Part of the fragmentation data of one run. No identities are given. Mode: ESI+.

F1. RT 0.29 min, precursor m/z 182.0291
m/z       Relative
159.0133  1.000
130.9818  0.200
116.9661  0.136
144.9975  0.129
155.9747  0.121
132.9585  0.096
156.9975  0.093
177.9566  0.087
176.9809  0.072
113.9640  0.055
114.9482  0.051
158.0175  0.048

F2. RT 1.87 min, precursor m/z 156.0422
m/z       Relative
156.0423  1.000
113.9639  0.453
72.9374   0.318
131.9745  0.241
74.0967   0.170
90.9477   0.157
130.0626  0.126
132.9585  0.040
108.9586  0.025
102.9484  0.023
126.9557  0.022
115.9639  0.020

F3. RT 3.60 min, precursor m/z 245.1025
m/z       Relative
116.0530  1.000
172.1154  0.680
57.0703   0.403
59.9906   0.208
189.0521  0.186
204.0869  0.146
173.0577  0.128
230.0794  0.123
84.9601   0.110
173.1187  0.101
148.0242  0.096

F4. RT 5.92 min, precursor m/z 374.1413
m/z       Relative
351.1256  1.000
335.0937  0.312
321.1133  0.168
319.0638  0.104
352.1285  0.101
291.1041  0.094

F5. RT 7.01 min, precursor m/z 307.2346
m/z       Relative
307.2362  1.000
90.9770   0.101
97.8936   0.068
258.2303  0.065
51.9352   0.052

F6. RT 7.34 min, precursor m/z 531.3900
m/z       Relative
531.3862  1.000
264.2693  0.131
322.1917  0.041
383.0638  0.025

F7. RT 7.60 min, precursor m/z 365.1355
m/z       Relative
365.1361  1.000
138.0546  0.121
186.0763  0.107
91.9303   0.087
84.0995   0.074
91.9255   0.069

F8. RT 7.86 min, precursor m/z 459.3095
m/z       Relative
459.3074  1.000
231.1317  0.059
327.3613  0.059

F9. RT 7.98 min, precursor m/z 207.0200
m/z       Relative
115.9641  1.000
133.9747  0.339
184.0015  0.123
165.9914  0.062
116.9721  0.057

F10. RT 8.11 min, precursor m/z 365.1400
m/z       Relative
365.1363  1.000
138.0553  0.128
144.0658  0.114
126.0550  0.111
204.0869  0.085
220.7679  0.059
85.9894   0.054
138.9169  0.051

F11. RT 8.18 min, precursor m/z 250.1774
m/z       Relative
250.1779  1.000
203.8814  0.244
226.8979  0.212
221.8920  0.039
227.8981  0.026
244.8727  0.026
199.1436  0.023
201.8413  0.021

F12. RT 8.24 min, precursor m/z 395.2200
m/z       Relative
331.1778  1.000
189.0057  0.808
174.9908  0.705
349.1877  0.591
173.0106  0.579
177.0064  0.492
158.9957  0.338
313.1672  0.332
116.9721  0.301
157.0163  0.163
131.0000  0.159
116.9846  0.156
203.0211  0.141
191.0218  0.130
181.0519  0.118
199.0258  0.108
170.9951  0.098
145.0155  0.096

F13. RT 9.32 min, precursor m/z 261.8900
m/z       Relative
105.0020  1.000
51.9940   0.918
54.9846   0.845

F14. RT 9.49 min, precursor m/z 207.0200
m/z       Relative
115.9641  1.000
133.9747  0.325
184.0016  0.111
165.9913  0.071
165.1137  0.062
116.9722  0.053

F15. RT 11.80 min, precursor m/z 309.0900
m/z       Relative
268.0617  1.000
90.9767   0.219
227.0352  0.139
229.0147  0.102
309.0884  0.100
228.0196  0.095
269.0656  0.053
210.0088  0.052
251.0350  0.044

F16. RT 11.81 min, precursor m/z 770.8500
m/z       Relative
226.9512  1.000
90.9768   0.602
158.9640  0.563
184.0734  0.250
362.9281  0.088
646.5406  0.074
321.1232  0.071
648.0640  0.069
221.1128  0.064
215.2387  0.060

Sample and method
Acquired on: Q Exactive
Run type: blank
Method: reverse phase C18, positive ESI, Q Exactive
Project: ABX 3D Mouse Plates 1-16
